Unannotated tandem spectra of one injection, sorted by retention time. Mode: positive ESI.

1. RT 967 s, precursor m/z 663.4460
strong (>30%): 551.331 663.446 367.236 243.162 515.166 521.042
medium (5-30%): 582.916 302.917 572.290 536.971 607.375 495.257 133.082 373.937 608.378

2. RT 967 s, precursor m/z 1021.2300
strong (>30%): 1021.215
medium (5-30%): 615.157 869.016
weak (<5%): 684.243 652.938

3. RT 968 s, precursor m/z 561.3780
strong (>30%): 323.019 430.244 524.238 396.117 195.127 212.149 430.231

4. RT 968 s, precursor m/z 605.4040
strong (>30%): 266.889 408.249 368.877 549.385 438.232 322.996 345.238

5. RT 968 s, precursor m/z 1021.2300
strong (>30%): 1021.222
medium (5-30%): 890.034
weak (<5%): 933.884 918.114 373.263 233.170 419.131 872.851

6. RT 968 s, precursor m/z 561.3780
strong (>30%): 175.961 477.347 287.028 151.094 199.132

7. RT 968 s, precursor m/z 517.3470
strong (>30%): 275.208 473.288 147.071 217.056 241.014 205.056 362.188 462.234

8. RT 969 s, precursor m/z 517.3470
strong (>30%): 517.352
medium (5-30%): 415.053 329.081 221.114 460.525 247.044 219.093 465.295 161.019 247.023 261.060 434.168

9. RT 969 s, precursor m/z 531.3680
strong (>30%): 191.928 328.963 259.132 458.415 158.964 363.187
medium (5-30%): 202.059 345.216 444.313 277.924 515.185

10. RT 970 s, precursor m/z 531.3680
strong (>30%): 319.144 406.028 489.241 493.317 521.388 335.085 107.971 222.081

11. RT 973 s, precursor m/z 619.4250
strong (>30%): 251.065 547.962 492.029 111.113 229.087 608.783 234.081 241.955

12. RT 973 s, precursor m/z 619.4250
strong (>30%): 252.970 199.001 543.544 282.910 598.466 462.280 420.243 352.309

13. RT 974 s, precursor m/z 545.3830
strong (>30%): 515.503 400.950 164.087 362.173 464.977 64.977 268.036 402.954

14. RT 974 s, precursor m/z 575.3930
strong (>30%): 287.972 240.103 373.189 195.125 144.910 168.990 267.059

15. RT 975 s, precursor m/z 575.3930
strong (>30%): 187.176 117.091

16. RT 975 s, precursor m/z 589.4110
strong (>30%): 270.120 409.132 158.963 493.403 507.793 89.063 373.056

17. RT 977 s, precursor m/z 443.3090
strong (>30%): 81.039 359.215 185.026 358.154 403.355 435.142 91.051 231.055 343.127 430.002

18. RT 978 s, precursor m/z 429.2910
strong (>30%): 198.148 429.285 371.151 382.238 158.961 261.152 343.183 369.242 233.067 367.295 215.941 260.141

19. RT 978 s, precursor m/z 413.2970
strong (>30%): 245.119 225.013 184.979 271.159 345.224 287.163 208.102 118.970 189.174

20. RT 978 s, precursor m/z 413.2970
strong (>30%): 284.301 171.007 212.964 405.666 211.069

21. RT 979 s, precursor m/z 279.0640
strong (>30%): 201.047
medium (5-30%): 202.054

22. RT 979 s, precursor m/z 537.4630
strong (>30%): 144.054 321.193 175.963 369.128 373.151 173.084 262.127 281.994 413.795

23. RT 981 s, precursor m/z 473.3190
strong (>30%): 283.156 433.367 447.241 197.132 364.969 446.252 367.014

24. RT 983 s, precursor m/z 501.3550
strong (>30%): 398.351 457.271
medium (5-30%): 446.380 379.786 318.189 281.138 223.057 429.097

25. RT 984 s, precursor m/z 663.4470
strong (>30%): 495.261 608.442 243.183 371.231 311.003 183.086 582.961 357.003 517.063 569.967 663.437

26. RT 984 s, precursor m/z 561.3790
strong (>30%): 151.103 473.330 184.122 430.253 345.170 323.190

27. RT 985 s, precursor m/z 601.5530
strong (>30%): 245.950 259.110 413.188 316.804 459.044 473.178 557.506

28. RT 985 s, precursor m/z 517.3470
strong (>30%): 246.977 235.141 415.233 305.237 315.119 305.211 488.323

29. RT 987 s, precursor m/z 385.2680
strong (>30%): 153.103 179.116 260.133 160.018 191.106 293.185 219.053 178.089

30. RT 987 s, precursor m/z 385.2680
strong (>30%): 273.117 367.334 191.043 181.083 367.235 107.967 165.090 279.155 361.406 297.114

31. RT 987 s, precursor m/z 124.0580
strong (>30%): 83.061
medium (5-30%): 107.058 83.070 66.030 66.038 66.033 81.055 95.051 107.062

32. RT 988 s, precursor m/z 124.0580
strong (>30%): 83.060 107.065
medium (5-30%): 108.063 107.057 82.066 84.062 93.053

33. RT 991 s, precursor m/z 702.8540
strong (>30%): 226.956 362.931 430.916
medium (5-30%): 294.938 226.945 372.969 379.926 432.912 685.474 692.625 435.746 346.956 607.367
weak (<5%): 158.967 243.945 447.290 113.105 227.947 498.908

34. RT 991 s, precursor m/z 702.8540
strong (>30%): 226.953 362.925 362.938
medium (5-30%): 226.963 430.921 363.950 234.904 294.941 363.922 499.201 308.852 379.934 227.210 323.880 380.007 477.117 311.940 551.498
weak (<5%): 227.956 311.930 379.914 447.891

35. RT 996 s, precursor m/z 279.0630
strong (>30%): 201.047
medium (5-30%): 202.047
weak (<5%): 202.065

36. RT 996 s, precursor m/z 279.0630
strong (>30%): 201.048
medium (5-30%): 202.050 173.052

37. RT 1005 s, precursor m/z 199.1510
strong (>30%): 117.936 96.964 116.974 96.959 72.987 72.936 55.934 89.941 116.931 117.943 72.942
medium (5-30%): 116.980 89.935 72.992 118.924 89.949 116.925 71.929 140.958 113.960 113.967 117.077

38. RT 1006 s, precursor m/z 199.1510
strong (>30%): 117.935 116.975 96.965 72.987 72.938 96.959 89.942 116.925 116.933 71.928 140.952 113.964
medium (5-30%): 72.944 122.943 97.975 140.958 55.934 122.951 71.935 115.993 112.958 121.958

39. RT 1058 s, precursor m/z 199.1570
strong (>30%): 117.937 96.965 72.938 117.930
medium (5-30%): 122.950 89.942 116.976 113.972 140.100 140.897 55.938 116.925 88.954 96.040 184.993 72.982 90.949 71.933 113.963 124.894
weak (<5%): 116.970 159.021

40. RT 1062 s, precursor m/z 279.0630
strong (>30%): 201.046
medium (5-30%): 202.053

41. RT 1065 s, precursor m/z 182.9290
strong (>30%): 97.973 124.899 97.965
medium (5-30%): 100.932 56.943 72.940 84.962 75.065 98.978
weak (<5%): 141.960

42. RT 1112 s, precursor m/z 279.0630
strong (>30%): 201.048
medium (5-30%): 202.052

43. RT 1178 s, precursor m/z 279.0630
strong (>30%): 201.048
medium (5-30%): 202.051

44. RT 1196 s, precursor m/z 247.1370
strong (>30%): 124.089
medium (5-30%): 148.088 165.114 125.094 125.085

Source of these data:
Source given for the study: cover crops
Preparation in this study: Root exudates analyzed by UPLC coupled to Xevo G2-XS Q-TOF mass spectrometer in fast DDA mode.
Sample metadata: material: root exudate
Dataset: CoverCrop RootExudates LCMS/MS DDA
Tags: cover crops
